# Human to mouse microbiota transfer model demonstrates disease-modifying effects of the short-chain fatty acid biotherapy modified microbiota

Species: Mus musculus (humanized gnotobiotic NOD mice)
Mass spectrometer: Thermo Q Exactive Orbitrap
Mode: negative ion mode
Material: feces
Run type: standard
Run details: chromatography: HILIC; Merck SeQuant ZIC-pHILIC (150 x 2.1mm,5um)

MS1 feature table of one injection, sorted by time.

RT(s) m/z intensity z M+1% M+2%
248 788.5420 9.2e4 - - -
248 230.0822 5.9e4 - - -
249 182.0094 9.0e4 - - -
249 261.1374 8.7e4 - - -
249 87.0652 8.5e4 - - -
249 257.0819 7.7e4 - - -
249 185.0817 7.3e4 - - -
250 238.1083 1.2e5 - - -
250 390.2730 1.1e5 - - -
250 912.5229 8.4e4 - - -
251 225.1501 8.9e4 - - -
251 153.0921 8.3e4 - - -
251 438.2920 8.2e4 - - -
252 251.0325 1.4e5 - - -
252 391.3963 1.2e5 - - -
252 277.1812 9.0e4 - - -
252 475.2354 7.9e4 - - -
254 163.0764 1.3e5 - - -
254 143.1018 1.3e5 - - -
255 89.0426 1.4e5 - - -
255 228.2050 1.3e5 - - -
255 97.6973 9.4e4 - - -
255 98.0730 8.3e4 - - -
255 100.9819 7.9e4 - - -
255 1220.8321 1.5e5 - - -
255 185.1182 1.2e5 - - -
255 761.4594 1.2e5 - - -
255 165.0349 6.2e4 - - -
259 742.4986 1.4e5 - - -
259 1219.8282 1.4e5 - - -
259 395.2961 1.1e5 - - -
259 165.0491 1.1e5 - - -
259 821.5350 1.0e5 - - -
259 89.5090 7.9e4 - - -
260 783.5034 1.2e5 - - -
260 87.1780 9.8e4 - - -
260 92.0653 8.0e4 - - -
261 115.0399 1.1e5 - - -
261 183.1024 1.1e5 - - -
261 99.0198 9.2e4 - - -
261 143.0351 7.7e4 - - -
262 238.1276 9.5e4 - - -
262 415.2723 8.7e4 - - -
262 129.0970 8.3e4 - - -
264 132.8677 1.4e5 - - -
264 392.3735 1.1e5 - - -
264 233.1545 9.4e4 - - -
264 679.5007 9.1e4 - - -
264 172.1060 8.9e4 - - -
264 193.0810 7.0e4 - - -
265 225.0076 1.1e5 - - -
265 933.5043 9.0e4 - - -
265 187.0976 7.1e4 - - -
266 227.1286 6.8e4 - - -
267 185.0821 9.6e4 - - -
267 265.1478 8.1e4 - - -
267 159.1026 7.7e4 - - -
267 186.1134 6.5e4 - - -
267 538.2450 8.7e4 - - -
267 94.9838 6.4e4 - - -
268 101.0427 6.1e4 - - -
268 239.0591 5.4e4 - - -
268 519.2310 4.7e4 - - -
269 762.4641 6.1e4 - - -
269 487.2701 5.9e4 - - -
270 178.0509 6.1e4 - - -
270 534.2556 5.3e4 - - -
271 537.2863 1.3e5 - - -
271 127.0763 1.0e5 - - -
271 619.1828 6.8e4 - - -
271 757.4199 6.4e4 - - -
271 182.0096 5.1e4 - - -
272 165.0920 1.4e5 - - -
272 132.0566 1.3e5 - - -
272 665.2119 6.8e4 - - -
272 178.0620 3.7e4 - - -
272 553.2114 3.6e4 - - -
272 279.2330 3.2e4 - - -
272 234.0883 3.2e4 - - -
273 127.0400 8.0e4 - - -
273 454.2617 6.6e4 - - -
273 309.1720 4.8e4 - - -
273 220.9362 3.4e4 - - -
275 136.0516 1.0e5 - - -
275 210.0773 6.8e4 - - -
275 541.2123 5.5e4 - - -
275 124.0515 5.4e4 - - -
275 150.0672 5.3e4 - - -
275 122.0363 3.6e4 - - -
276 625.1940 8.3e4 - - -
276 687.1948 7.7e4 - - -
277 533.2535 1.3e5 - - -
278 148.9524 1.5e5 - - -
278 536.2920 1.0e5 - - -
278 162.0973 5.7e4 - - -
278 731.1585 4.7e4 - - -
278 174.0853 4.6e4 - - -
279 257.2392 3.0e4 - - -
280 153.0920 1.4e5 - - -
280 531.2546 1.4e5 - - -
